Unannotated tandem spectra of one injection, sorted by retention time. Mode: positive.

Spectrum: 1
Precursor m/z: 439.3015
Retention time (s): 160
m/z,rel. int. (%)
70.0660,9
86.0991,6
98.0616,4
116.0737,12
126.0578,2
183.1528,97
184.1559,7
211.1478,100
212.1497,10
229.1579,16
230.1573,2
324.2299,5
326.2110,9
327.2116,2

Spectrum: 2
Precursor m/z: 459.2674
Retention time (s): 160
m/z,rel. int. (%)
70.0672,15
98.0621,5
120.0777,7
166.0844,6
169.1345,18
195.1174,6
197.1289,21
217.1243,5
218.1408,4
251.1386,4
263.1437,100
264.1468,16
342.1860,3
360.1951,65
361.1975,17
362.1994,6
364.2206,12
450.1547,3

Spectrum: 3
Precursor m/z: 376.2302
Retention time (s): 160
m/z,rel. int. (%)
70.0664,6
94.0677,8
103.0507,7
120.0833,38
132.0836,6
163.0915,6
171.1496,7
175.1249,6
181.0791,6
183.1456,6
213.0869,8
224.1198,7
229.1566,100
231.1609,11
245.1368,6
248.1599,6
286.1194,7
314.1825,6

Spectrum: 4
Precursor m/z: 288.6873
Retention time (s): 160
m/z,rel. int. (%)
70.0691,9
86.0965,11
110.0734,100
112.0719,8
116.0746,28
141.1112,9
151.0396,9
155.0452,12
178.1349,80
179.1427,9
188.1281,9
190.1531,9
208.1473,8
223.1619,72
233.1421,11
251.1548,50
252.1520,11
284.1390,9

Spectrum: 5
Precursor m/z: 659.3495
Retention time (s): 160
m/z,rel. int. (%)
141.1054,26
169.1020,14
199.1149,14
227.1060,35
228.1005,8
229.1257,16
245.1328,8
247.1274,8
286.1841,5
316.1663,9
317.1722,6
344.1836,100
345.1917,20
374.1770,6
392.1840,7
462.5452,5
491.2490,13
493.2660,5

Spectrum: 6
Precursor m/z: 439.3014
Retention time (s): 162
m/z,rel. int. (%)
70.0669,9
86.0972,8
98.0608,4
116.0740,10
126.0597,2
183.1523,100
184.1544,8
211.1478,80
212.1496,8
229.1582,26
230.1610,4
255.1683,2
324.2336,7
326.2142,10
327.2155,3

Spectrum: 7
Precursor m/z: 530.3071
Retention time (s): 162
m/z,rel. int. (%)
70.0652,9
120.0843,10
127.0893,13
155.0833,23
156.0867,4
183.1518,6
217.1367,14
229.1577,100
230.1583,8
245.1312,9
274.1587,2
284.1428,4
286.1802,22
287.1856,4
302.1536,4
383.2308,21
384.2401,3
393.2159,4

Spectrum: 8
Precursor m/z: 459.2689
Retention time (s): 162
m/z,rel. int. (%)
70.0685,6
72.0867,3
98.0594,6
141.1415,5
169.1371,38
195.1178,7
197.1320,15
213.1208,6
217.1347,4
263.1420,100
264.1395,14
265.1452,4
345.6763,4
346.1861,4
360.1950,70
361.1967,16
364.2135,7
416.2131,4

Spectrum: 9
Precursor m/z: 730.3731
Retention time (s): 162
m/z,rel. int. (%)
70.0681,11
84.0858,5
130.0890,7
147.1192,8
215.0920,8
217.1354,31
226.1590,20
229.1630,6
244.1689,100
313.1327,6
340.1351,26
341.1306,9
342.1854,5
359.2214,5
383.2273,5
391.2361,13
459.2048,5
488.2921,25

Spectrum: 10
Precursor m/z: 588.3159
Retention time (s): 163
m/z,rel. int. (%)
183.1259,13
199.1101,17
200.1066,13
211.1423,18
213.0869,15
217.1358,18
227.1083,60
229.1264,46
230.1521,13
240.1724,12
245.1323,32
251.1510,14
261.1273,13
263.1539,15
344.1814,100
345.1883,21
374.1709,17
491.2580,13

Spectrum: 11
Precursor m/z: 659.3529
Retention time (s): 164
m/z,rel. int. (%)
70.0661,3
120.0836,6
141.1053,18
169.0986,23
170.1025,4
199.1108,17
217.1372,7
227.1051,29
229.1203,14
245.1276,9
247.1315,7
298.1578,6
316.1689,8
326.1737,4
344.1849,100
345.1854,12
374.1735,4
491.2489,8

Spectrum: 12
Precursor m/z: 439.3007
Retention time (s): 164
m/z,rel. int. (%)
70.0649,6
86.0986,9
98.0606,5
116.0717,10
126.0593,4
167.1558,3
183.1512,91
184.1518,9
211.1460,100
212.1518,6
229.1572,16
230.1604,4
324.2376,4
326.2087,18
327.2126,3

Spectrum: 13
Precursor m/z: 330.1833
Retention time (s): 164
m/z,rel. int. (%)
70.0644,30
72.0824,34
120.0859,34
141.1058,56
142.1002,14
169.0980,100
170.1008,17
183.1124,26
199.1109,30
200.1106,11
217.1367,71
227.0980,24
229.1291,14
245.1272,24
266.1571,14
270.1671,61
271.1588,21
298.1580,62

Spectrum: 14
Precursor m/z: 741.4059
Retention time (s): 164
m/z,rel. int. (%)
155.0820,21
183.1521,24
213.0882,18
217.1386,16
230.1163,100
231.1230,10
245.1258,16
252.1417,13
285.1983,8
302.1625,11
337.2287,34
338.2273,9
365.2198,31
484.2928,40
485.2991,9
512.2888,46
513.2910,14
594.3239,13

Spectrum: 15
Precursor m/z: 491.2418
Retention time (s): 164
m/z,rel. int. (%)
104.0545,50
116.0756,17
120.0830,22
169.1376,11
201.1104,59
211.1281,10
217.1351,100
218.1382,13
229.1163,29
245.1302,54
247.1469,11
263.1411,53
328.1635,17
348.1797,12
358.1581,12
360.1951,17
376.1712,66
377.1820,19

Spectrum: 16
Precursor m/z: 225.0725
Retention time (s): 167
m/z,rel. int. (%)
126.0307,4
152.0474,5
153.0377,5
154.0706,3
169.0796,4
170.0579,4
171.0662,3
179.0627,100
180.0674,29
181.0744,4
182.0840,3
196.0904,6
204.0298,4
207.0578,25
208.0641,7
209.0588,3
219.0645,5
225.0726,8

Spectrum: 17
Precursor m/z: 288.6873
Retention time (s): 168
m/z,rel. int. (%)
70.0662,36
80.0500,6
83.0627,7
95.0595,16
107.0618,10
110.0737,90
112.0808,6
116.0743,7
122.0766,6
124.0777,7
159.0607,8
178.1355,100
179.1434,15
180.1401,6
183.1522,7
223.1564,78
224.1543,13
251.1527,21

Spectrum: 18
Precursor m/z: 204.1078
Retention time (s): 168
m/z,rel. int. (%)
106.0683,8
116.0411,7
118.0678,6
120.0468,9
131.0748,9
133.0671,10
144.0486,28
145.0514,11
158.0636,18
159.0704,82
160.0735,18
162.0595,51
172.0764,100
173.0822,33
175.0659,10
187.0806,7
202.1241,32
204.1048,24

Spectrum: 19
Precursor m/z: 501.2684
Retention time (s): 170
m/z,rel. int. (%)
136.0811,24
155.0859,26
183.1532,59
204.1404,14
213.0910,25
217.1341,19
229.1013,17
230.1169,100
233.1267,26
240.1662,15
245.1260,36
252.1346,25
253.1325,19
261.1275,31
301.1887,16
302.1505,14
337.2229,48
399.2071,15

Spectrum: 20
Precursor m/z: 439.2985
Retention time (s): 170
m/z,rel. int. (%)
70.0662,16
86.0949,8
98.0721,4
120.0848,5
132.0838,4
167.1541,4
183.1485,14
184.1455,5
195.1171,5
211.1464,21
229.1571,100
230.1559,5
249.8196,7
261.1274,5
290.1878,4
308.2121,7
326.2122,65
350.1587,5

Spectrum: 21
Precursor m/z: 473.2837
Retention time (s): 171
m/z,rel. int. (%)
70.0664,9
86.1025,12
88.0413,11
116.0747,8
120.0844,12
153.1149,7
169.1434,10
187.1068,8
188.1021,9
215.1364,8
217.1358,78
218.1410,7
229.1555,100
268.0635,9
363.3409,11
371.2320,8
376.2224,14
389.2529,10

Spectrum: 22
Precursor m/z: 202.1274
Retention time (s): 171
m/z,rel. int. (%)
104.0562,3
105.0598,2
116.0541,6
120.0454,6
130.0668,2
147.0712,3
158.0599,4
159.0692,100
160.0759,22
161.0773,3
162.0514,3
170.0970,3
172.0741,4
175.0575,7
181.1221,2
186.0968,2
188.0717,2
202.1255,75

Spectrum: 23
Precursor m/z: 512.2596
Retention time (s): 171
m/z,rel. int. (%)
70.0664,30
136.0770,100
156.0948,13
213.0944,17
217.1377,55
230.1141,27
233.1362,23
245.1398,15
284.1500,13
292.1238,14
300.1306,14
337.2110,15
359.2054,24
365.2143,15
373.2242,19
398.1818,20
501.2836,14
502.2622,21

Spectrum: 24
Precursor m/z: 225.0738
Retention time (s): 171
m/z,rel. int. (%)
121.0506,2
125.0412,3
128.0495,4
149.0255,2
152.0537,10
154.0682,2
156.0709,3
169.1211,2
171.0561,3
178.0351,5
179.0631,100
180.0630,13
181.0792,4
195.1516,3
197.0741,5
207.0599,24
208.0602,6
225.0708,17

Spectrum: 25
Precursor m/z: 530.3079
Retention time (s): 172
m/z,rel. int. (%)
70.0664,3
120.0831,3
127.0903,18
155.0841,27
183.1505,3
217.1348,2
229.1587,100
230.1602,8
274.1551,2
284.1418,6
302.1512,3
376.2228,2

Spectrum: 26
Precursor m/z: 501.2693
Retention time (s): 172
m/z,rel. int. (%)
70.0676,21
120.0837,16
127.0903,13
136.0773,16
155.0831,38
183.1522,52
213.0887,51
217.1396,16
230.1148,100
231.1205,20
233.1338,20
240.1731,15
245.1319,17
246.1332,13
252.1380,27
261.1287,22
301.1954,21
337.2277,31

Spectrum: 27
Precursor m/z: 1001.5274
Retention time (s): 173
m/z,rel. int. (%)
155.0825,10
183.1511,15
230.1167,58
233.1330,15
240.1686,11
252.1366,16
261.1232,18
337.2263,100
338.2273,19
365.2197,53
366.2210,11
408.1916,14
512.2795,12
577.3016,10
594.3268,58
595.3265,26
772.4025,13
1001.5150,32

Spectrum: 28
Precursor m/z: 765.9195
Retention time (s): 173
m/z,rel. int. (%)
120.0830,5
127.0903,10
155.0825,17
183.1514,7
217.1386,6
229.1570,100
252.1396,7
261.1238,5
284.1476,3
302.1540,7
337.2271,9
365.2169,8
376.2272,4
377.2330,4
530.2944,10
531.2955,5
594.3243,10
595.3268,6

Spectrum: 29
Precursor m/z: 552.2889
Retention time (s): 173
m/z,rel. int. (%)
70.0664,8
116.0747,8
155.0850,25
183.1525,33
211.1442,18
213.1242,8
229.1542,42
296.1373,18
326.1942,11
337.2357,10
342.1507,14
343.1374,8
359.1491,9
438.2094,17
439.1971,70
440.1991,28
441.1975,13
552.2808,100

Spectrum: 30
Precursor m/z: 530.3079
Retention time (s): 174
m/z,rel. int. (%)
70.0657,4
120.0826,2
127.0887,16
155.0841,28
183.1533,3
217.1370,3
229.1579,100
230.1611,8
274.1570,2
284.1411,5
302.1499,4

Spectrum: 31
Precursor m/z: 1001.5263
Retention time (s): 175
m/z,rel. int. (%)
183.1506,38
217.1440,13
230.1177,100
233.1268,14
245.1268,21
252.1313,35
261.1258,13
329.1917,12
337.2243,68
338.2337,18
365.2214,54
366.2243,12
390.1839,19
440.2597,13
505.2471,16
594.3199,85
595.3175,20
1001.5165,31

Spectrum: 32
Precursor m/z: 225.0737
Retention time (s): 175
m/z,rel. int. (%)
128.0520,3
129.0466,5
147.0632,2
152.0484,5
153.0437,4
170.0625,6
171.0611,4
179.0620,100
180.0658,18
181.0724,5
182.0839,2
183.0830,2
197.0754,7
207.0580,33
208.0559,8

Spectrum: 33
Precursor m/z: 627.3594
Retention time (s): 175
m/z,rel. int. (%)
110.0701,18
120.0777,19
155.0815,22
211.1466,12
217.1375,27
229.1580,100
230.1624,27
240.1723,19
245.1357,32
252.1358,21
259.0712,11
270.1440,25
286.1735,32
302.1433,16
337.2229,18
365.2216,16
383.2278,82
627.3596,15

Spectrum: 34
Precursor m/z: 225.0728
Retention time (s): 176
m/z,rel. int. (%)
129.0553,2
130.0477,2
152.0509,13
153.0486,3
170.0621,2
179.0626,100
180.0655,14
181.0790,9
182.0839,3
197.0706,7
207.0567,35
208.0595,7
209.0638,3
225.0691,18

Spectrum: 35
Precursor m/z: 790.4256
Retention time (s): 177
m/z,rel. int. (%)
136.0689,12
217.1402,18
229.1560,54
230.1563,9
233.1382,14
261.1266,23
286.1795,13
289.2002,10
383.2248,100
384.2349,25
390.1737,9
399.2075,13
408.1896,9
480.1984,10
499.0584,9
530.2969,22
534.2888,9
790.4295,25

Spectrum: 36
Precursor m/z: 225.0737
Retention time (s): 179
m/z,rel. int. (%)
128.0543,2
134.0645,3
135.0521,2
152.0517,14
153.0513,5
170.0654,8
178.0352,2
179.0631,100
180.0630,19
181.0723,9
197.0687,2
207.0609,28
208.0510,4
209.0721,2

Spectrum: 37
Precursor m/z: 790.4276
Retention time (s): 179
m/z,rel. int. (%)
120.0796,8
136.0826,13
155.0829,16
217.1361,14
229.1577,65
230.1610,12
233.1297,23
234.1287,9
245.1236,11
261.1215,13
286.1795,29
342.1888,7
383.2298,100
384.2349,17
390.1718,9
408.1946,9
530.3000,11
627.3505,10

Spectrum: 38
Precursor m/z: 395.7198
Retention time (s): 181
m/z,rel. int. (%)
70.0659,100
86.0965,23
120.0809,19
127.0871,18
136.0799,97
147.0470,23
155.0823,84
217.1378,85
227.1181,17
229.1565,67
233.1230,35
240.1708,18
245.1323,62
261.1282,71
273.1311,19
302.1485,37
318.1556,17
390.1962,20

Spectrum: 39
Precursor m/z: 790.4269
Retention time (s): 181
m/z,rel. int. (%)
136.0763,11
155.0842,13
217.1340,4
229.1576,56
230.1563,6
233.1309,13
245.1313,7
252.1348,5
261.1249,20
286.1789,30
287.1802,6
383.2306,100
384.2363,20
385.2372,5
390.1732,5
408.1942,10
530.2982,15
790.4201,23

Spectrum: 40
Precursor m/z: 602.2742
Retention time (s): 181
m/z,rel. int. (%)
70.0610,14
116.0711,18
120.0847,13
143.1323,12
167.0861,21
213.1240,11
217.1352,100
218.1462,19
235.0730,12
243.0821,19
245.1259,99
257.1013,22
263.1348,20
312.1407,11
340.1300,48
360.1974,13
395.4008,19
464.2052,12

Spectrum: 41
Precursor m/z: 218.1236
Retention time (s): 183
m/z,rel. int. (%)
111.0485,7
130.0654,22
158.0622,30
159.0708,100
162.0569,12
173.0844,12
175.0666,45
176.0784,11
177.0710,8
200.1063,4
216.1400,14
218.1241,17

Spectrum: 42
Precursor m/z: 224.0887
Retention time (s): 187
m/z,rel. int. (%)
130.0403,3
152.0536,8
153.0475,3
170.0634,4
171.0604,5
179.0620,100
180.0656,19
181.0766,6
182.0822,2
196.0904,4
197.0735,4
207.0571,41
208.0618,6
224.0855,11

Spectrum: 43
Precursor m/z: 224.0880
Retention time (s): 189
m/z,rel. int. (%)
120.0428,3
128.0710,2
129.0435,3
152.0511,21
153.0528,4
154.0438,3
170.0653,4
173.0728,3
174.0217,2
178.0336,6
179.0629,100
180.0618,9
181.0832,5
182.0840,4
197.0768,7
207.0589,39
208.0601,6
212.0647,2

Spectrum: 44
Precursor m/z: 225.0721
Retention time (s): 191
m/z,rel. int. (%)
101.0418,3
102.0373,4
120.0453,4
130.0404,6
130.0913,4
152.0508,15
153.0466,10
154.0499,3
156.1025,4
159.0710,6
178.0368,16
179.0627,100
180.0636,8
181.0800,4
184.9679,3
197.0665,9
207.0571,42
208.0585,9

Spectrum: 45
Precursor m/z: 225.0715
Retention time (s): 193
m/z,rel. int. (%)
92.0449,3
120.0511,6
130.0550,4
145.0528,3
150.0374,7
151.0475,4
152.0482,10
153.0421,8
170.0628,2
171.0578,4
178.0336,22
179.0628,100
180.0630,15
181.0794,4
197.0720,5
207.0561,33
208.0594,2

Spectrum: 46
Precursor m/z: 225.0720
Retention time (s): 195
m/z,rel. int. (%)
75.0220,2
92.0510,3
149.0566,3
152.0565,10
153.0462,3
154.0469,3
159.0712,3
170.9721,2
171.0568,9
172.0765,3
178.0301,6
179.0636,100
180.0640,14
181.1478,2
197.0738,4
207.0587,40
208.0594,6
225.0680,31

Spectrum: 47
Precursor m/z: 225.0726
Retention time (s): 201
m/z,rel. int. (%)
130.0459,3
152.0535,8
153.0461,10
170.0637,2
171.0560,3
179.0621,100
180.0663,12
181.0789,2
197.0754,6
198.0800,3
207.0575,29
208.0618,5
210.0920,2
225.0688,10

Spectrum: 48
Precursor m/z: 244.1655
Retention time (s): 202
m/z,rel. int. (%)
103.0507,13
118.0676,17
119.0740,18
144.0488,16
156.0865,18
159.0725,100
160.0827,25
162.0547,31
172.0797,39
175.0657,35
184.0750,62
185.0806,43
186.0530,39
187.0824,27
188.0726,30
211.1002,25
224.1023,19
242.1481,32

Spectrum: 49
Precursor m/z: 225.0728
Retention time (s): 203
m/z,rel. int. (%)
152.0505,11
153.0486,3
171.0591,4
179.0619,100
180.0638,11
197.0755,5
207.0577,31
208.0612,5

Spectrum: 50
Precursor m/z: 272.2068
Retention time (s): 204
m/z,rel. int. (%)
93.0565,18
147.0631,14
158.0552,15
159.0672,100
168.0862,19
172.0777,63
175.0593,17
179.0603,14
184.0763,58
185.0860,28
186.0964,43
198.0943,23
201.0876,14
227.0699,17
230.1441,18
256.1587,27
258.1484,17
270.1861,70

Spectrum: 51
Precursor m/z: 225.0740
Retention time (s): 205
m/z,rel. int. (%)
152.0513,12
153.0477,5
170.0632,3
171.0569,6
179.0635,100
180.0648,16
197.0730,7
207.0586,28
208.0610,7

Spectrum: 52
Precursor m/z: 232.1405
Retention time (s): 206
m/z,rel. int. (%)
89.0427,8
91.0628,10
103.0635,8
116.0470,9
143.0635,9
146.0612,12
158.0629,26
159.0715,100
160.0727,24
162.0566,31
163.0556,8
172.0742,32
173.0836,14
174.0608,8
175.0637,15
176.0652,16
186.0921,49
204.9500,10

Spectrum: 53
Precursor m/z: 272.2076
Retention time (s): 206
m/z,rel. int. (%)
120.0426,18
131.0817,14
147.0708,12
158.0595,18
159.0690,79
167.0712,12
168.0817,17
169.0875,16
172.0738,98
175.0655,25
177.9787,15
179.0602,13
184.0802,26
185.0849,61
186.0914,28
188.0633,25
228.1372,14
270.1903,100

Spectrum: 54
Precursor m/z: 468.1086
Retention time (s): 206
m/z,rel. int. (%)
119.0947,5
127.9987,4
180.0595,5
207.0571,14
208.0550,4
217.1249,4
219.0263,4
225.0596,10
244.1378,24
246.0353,5
247.0498,100
253.0432,29
255.0444,4
260.0464,4
273.0565,7
274.0627,4
319.2524,4
328.1743,4

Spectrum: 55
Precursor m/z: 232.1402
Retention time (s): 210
m/z,rel. int. (%)
102.0437,3
103.0571,4
133.0522,3
146.0640,14
147.0684,18
148.0775,3
155.0689,3
158.0596,4
159.0770,4
160.0774,4
162.0538,4
175.0640,70
176.0670,14
182.1010,4
188.0737,9
201.1084,3
230.1493,8
232.1363,100

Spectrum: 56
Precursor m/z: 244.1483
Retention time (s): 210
m/z,rel. int. (%)
130.0695,23
154.0625,17
158.0636,23
159.0734,65
161.0708,23
162.0541,28
172.0766,50
174.0551,28
175.0656,28
183.0825,19
184.0788,100
185.0861,37
186.0556,39
187.0629,27
198.0918,53
202.0858,41
212.1015,28
242.1518,48

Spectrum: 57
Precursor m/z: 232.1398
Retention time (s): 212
m/z,rel. int. (%)
146.0628,23
147.0692,7
149.0719,5
159.0697,45
160.0693,7
174.1729,5
175.0643,56
176.0654,7
186.0565,4
189.1172,6
230.1605,26
232.1362,100

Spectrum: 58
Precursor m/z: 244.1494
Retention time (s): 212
m/z,rel. int. (%)
120.0518,26
130.0695,14
139.1117,10
145.0527,21
146.0600,10
156.0819,22
158.0633,20
159.0710,100
160.0854,13
172.0776,53
175.0693,30
180.1709,13
184.0784,57
185.0846,37
203.1020,10
212.1068,15
226.1393,13
242.1537,24

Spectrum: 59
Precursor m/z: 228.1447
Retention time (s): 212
m/z,rel. int. (%)
93.0750,5
159.0724,11
168.0837,8
169.0877,4
171.0327,8
172.0814,7
175.0657,7
180.0682,10
183.1088,7
184.0774,100
185.0855,51
186.0901,31
198.0828,4
211.1280,6
228.1424,21

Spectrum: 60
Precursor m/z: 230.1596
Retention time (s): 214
m/z,rel. int. (%)
131.0673,7
146.0600,6
147.0709,6
148.0542,7
158.0584,11
159.0680,47
162.0592,9
172.0780,16
175.0652,27
181.1046,5
184.0788,18
185.0805,5
186.0662,18
187.0716,6
189.0733,10
189.9244,6
228.1470,8
230.1601,100

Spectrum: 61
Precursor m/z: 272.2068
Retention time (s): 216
m/z,rel. int. (%)
76.0412,3
130.0695,4
159.0714,47
160.0772,12
168.0831,7
172.0784,24
173.0811,5
174.0888,11
175.0704,8
177.0532,6
182.0065,5
184.0778,41
185.0848,16
186.0902,10
188.0792,4
198.0919,6
270.1872,56
272.2052,100

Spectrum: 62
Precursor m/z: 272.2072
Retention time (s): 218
m/z,rel. int. (%)
141.0581,4
145.0527,4
159.0691,66
160.0777,13
161.0790,4
162.0674,8
168.0822,9
172.0776,40
173.0827,13
175.0645,9
184.0765,53
185.0853,27
186.0883,12
190.1178,5
198.0961,5
200.1064,4
233.1225,4
270.1866,100

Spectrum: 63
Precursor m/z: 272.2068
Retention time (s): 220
m/z,rel. int. (%)
146.0679,2
159.0719,35
160.0774,3
168.0864,7
172.0784,12
173.0793,8
174.0637,2
175.0616,6
184.0765,32
185.0840,11
186.0866,5
187.0948,3
188.0790,6
198.0919,6
202.2129,3
229.1756,2
270.1888,31
272.2032,100

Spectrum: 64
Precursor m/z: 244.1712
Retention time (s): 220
m/z,rel. int. (%)
145.0451,3
146.0602,5
148.0698,3
158.0619,5
159.0712,51
160.0829,4
172.0754,23
173.1006,3
174.0565,14
175.0632,9
184.0767,17
185.0855,8
186.0781,3
187.0945,3
189.1085,3
200.0735,5
242.1580,18
244.1717,100

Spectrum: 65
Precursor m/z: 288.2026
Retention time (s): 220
m/z,rel. int. (%)
159.0713,47
160.0696,14
162.0609,9
172.0764,21
175.0617,17
176.0708,6
183.0744,8
184.0783,18
185.0847,6
188.0716,7
198.0895,13
212.1110,7
226.1299,8
270.1856,18
271.1921,14
272.1654,6
286.1801,37
288.1992,100

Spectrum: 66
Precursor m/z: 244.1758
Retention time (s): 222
m/z,rel. int. (%)
128.0709,3
130.0695,4
145.0604,2
146.0680,4
147.0755,2
159.0702,65
160.0732,8
162.0593,7
172.0781,22
173.1016,3
175.0657,6
176.0756,3
184.0790,16
185.0832,10
188.0756,3
199.0877,2
242.1606,9
244.1720,100

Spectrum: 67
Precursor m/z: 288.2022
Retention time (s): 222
m/z,rel. int. (%)
130.0652,9
146.0625,13
158.0641,7
159.0668,51
162.0591,18
172.0790,12
175.0629,22
184.0773,14
185.0829,7
188.0720,6
198.0993,14
200.0993,11
216.1027,7
270.1873,38
271.1964,9
272.1696,10
286.1822,39
288.1986,100

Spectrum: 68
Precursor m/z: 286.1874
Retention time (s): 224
m/z,rel. int. (%)
130.0694,18
131.0745,16
144.0487,19
146.0578,11
159.0722,100
172.0746,43
175.0667,32
184.0748,44
185.0793,27
186.0891,16
188.0779,16
198.0905,61
199.0956,25
226.1275,19
242.1517,12
268.1771,18
270.1864,81
284.2072,18

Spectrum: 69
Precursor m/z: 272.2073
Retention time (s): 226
m/z,rel. int. (%)
130.0646,3
147.0665,2
159.0683,39
160.0738,8
168.0887,4
171.0575,2
172.0758,22
173.0844,4
175.0621,9
184.0759,41
185.0867,15
186.0854,5
188.0754,8
198.0901,7
199.1049,3
200.8914,3
270.1856,52
272.2033,100

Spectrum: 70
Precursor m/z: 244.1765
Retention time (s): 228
m/z,rel. int. (%)
130.0739,5
146.0599,7
159.0686,100
160.0779,22
160.1902,4
161.0506,4
172.0788,30
173.0858,9
175.0630,36
183.0655,4
184.0762,25
185.0832,13
186.0844,7
187.0976,7
188.0753,9
199.0994,4
201.1173,4
242.1595,27

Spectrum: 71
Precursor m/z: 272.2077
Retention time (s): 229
m/z,rel. int. (%)
130.0720,5
130.8994,4
159.0705,74
160.0739,13
162.0539,3
168.0834,6
170.0640,7
172.0771,44
173.0847,12
184.0781,80
185.0841,32
186.0883,17
187.1006,4
188.0729,4
197.0792,4
198.0890,7
214.1183,3
270.1879,100

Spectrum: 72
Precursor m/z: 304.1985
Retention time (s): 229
m/z,rel. int. (%)
92.0631,8
107.0880,9
119.0808,10
145.0525,15
158.0639,7
159.0671,22
171.0992,9
174.0492,7
175.0636,11
176.0705,28
186.0615,7
188.0690,12
197.8943,10
198.0916,9
199.1003,10
286.1814,100
287.1853,14
302.1760,14

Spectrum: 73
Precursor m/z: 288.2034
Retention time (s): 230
m/z,rel. int. (%)
158.0620,6
159.0702,47
162.0482,5
172.0787,13
175.0673,17
176.0717,10
183.0657,6
184.0747,23
186.0809,14
188.0734,11
197.0856,5
198.0937,38
199.0989,9
200.1006,6
212.1117,7
270.1864,100
271.1926,12
286.1801,27

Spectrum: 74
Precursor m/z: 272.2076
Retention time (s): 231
m/z,rel. int. (%)
159.0702,31
160.0724,8
162.0560,2
168.0854,4
169.0875,3
172.0794,28
173.0845,4
175.0626,4
184.0768,26
185.0847,16
186.0920,7
198.0962,7
199.1027,2
200.1072,2
202.1128,2
214.1142,2
270.1878,48
272.2036,100

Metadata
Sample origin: Pseudomonas aeruginosa
MS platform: microTOF LC
Preparation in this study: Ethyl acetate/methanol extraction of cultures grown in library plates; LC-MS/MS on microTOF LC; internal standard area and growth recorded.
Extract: ethyl acetate/methanol
Genotype: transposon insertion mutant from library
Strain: PA14
Project: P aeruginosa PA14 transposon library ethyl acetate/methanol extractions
